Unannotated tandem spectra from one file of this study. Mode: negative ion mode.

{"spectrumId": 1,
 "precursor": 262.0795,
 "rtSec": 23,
 "msms": [[262.0798,100],[202.0788,20],[123.0485,14]]}

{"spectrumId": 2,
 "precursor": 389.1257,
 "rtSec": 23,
 "msms": [[389.1260,100],[353.1496,13],[202.0788,10]]}

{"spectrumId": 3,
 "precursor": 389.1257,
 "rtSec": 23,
 "msms": [[389.1259,100],[353.1487,13],[202.0788,8]]}

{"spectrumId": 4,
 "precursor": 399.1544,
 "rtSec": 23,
 "msms": [[353.1487,100],[399.1541,23],[92.0344,14],[202.0788,10],[61.0205,9],[185.0760,8],[123.0483,6],[105.0378,6],[74.0239,6],[118.0411,5]]}

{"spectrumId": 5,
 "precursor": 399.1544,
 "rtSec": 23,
 "msms": [[353.1488,100],[61.0206,51],[74.0239,29],[92.0345,26],[202.0788,24]]}

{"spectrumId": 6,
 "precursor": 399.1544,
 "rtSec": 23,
 "msms": [[353.1490,100],[61.0206,56],[202.0788,33]]}

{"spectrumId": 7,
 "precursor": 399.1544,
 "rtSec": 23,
 "msms": [[353.1487,100],[61.0206,49]]}

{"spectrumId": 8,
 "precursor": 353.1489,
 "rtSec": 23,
 "msms": [[61.0207,100],[74.0240,47],[92.0346,42],[353.1493,27],[105.0380,20],[185.0764,17],[123.0486,15],[118.0414,15],[202.0788,8],[89.0430,7],[167.0659,5]]}

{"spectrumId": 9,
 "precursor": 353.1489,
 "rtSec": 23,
 "msms": [[61.0207,100],[92.0346,59],[74.0240,57]]}

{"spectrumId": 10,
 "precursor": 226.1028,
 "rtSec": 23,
 "msms": [[61.0206,100],[123.0484,68],[105.0379,44],[202.0788,37],[159.0225,34],[102.0471,32],[92.0345,28]]}

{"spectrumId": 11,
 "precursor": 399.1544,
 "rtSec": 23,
 "msms": [[353.1490,100],[399.1546,19],[92.0345,13],[61.0206,10],[185.0762,8],[202.0788,8],[74.0239,6],[123.0485,6],[105.0380,6],[118.0412,4],[149.0553,2],[167.0661,1],[203.0823,1]]}

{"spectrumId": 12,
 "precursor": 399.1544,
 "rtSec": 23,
 "msms": [[353.1493,100],[399.1548,23],[202.0788,13],[92.0346,13],[61.0207,10],[185.0762,8],[74.0240,6],[123.0486,6],[105.0380,6],[118.0413,4]]}
